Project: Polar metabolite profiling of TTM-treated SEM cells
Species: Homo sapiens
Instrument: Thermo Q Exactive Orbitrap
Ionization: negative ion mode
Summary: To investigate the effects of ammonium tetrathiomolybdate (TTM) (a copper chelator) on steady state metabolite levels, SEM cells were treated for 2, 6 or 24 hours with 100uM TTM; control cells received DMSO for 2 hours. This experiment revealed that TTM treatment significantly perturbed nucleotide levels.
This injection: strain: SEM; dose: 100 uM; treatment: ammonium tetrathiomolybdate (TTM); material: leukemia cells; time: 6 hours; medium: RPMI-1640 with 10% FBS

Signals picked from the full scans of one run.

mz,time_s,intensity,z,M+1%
91.731,307,9.2e5,-,-
217.020,308,2.7e6,-,-
395.940,309,2.2e6,-,-
494.889,309,1.7e6,-,-
306.054,309,1.6e6,-,-
345.001,309,1.5e6,-,-
197.982,309,1.5e6,-,-
273.998,309,9.8e5,-,-
105.020,310,1.9e6,-,-
84.332,310,8.8e5,-,-
76.748,310,7.8e5,-,-
225.996,313,1.4e6,-,-
395.007,314,3.3e6,-,-
171.004,314,2.9e6,-,-
395.014,314,2.3e6,-,-
228.007,314,1.4e6,-,-
261.989,314,1.3e6,-,-
230.994,315,1.2e6,-,-
94.996,315,1.2e6,-,-
157.061,315,9.9e5,-,-
335.016,316,1.2e6,-,-
566.976,316,1.2e6,-,-
257.871,316,1.1e6,-,-
306.966,317,2.3e6,-,-
168.045,317,1.0e6,-,-
199.990,317,6.4e5,-,-
322.988,318,8.5e5,-,-
245.971,318,7.0e5,-,-
283.264,320,9.4e5,-,-
84.332,320,6.9e5,-,-
270.061,321,2.3e6,-,-
255.232,321,1.9e6,-,-
394.749,321,1.8e6,-,-
184.061,321,9.2e5,-,-
235.977,321,8.1e5,-,-
293.175,322,1.3e6,-,-
259.045,322,1.0e6,-,-
71.014,322,8.4e5,-,-
257.999,323,2.0e6,-,-
256.973,323,9.9e5,-,-
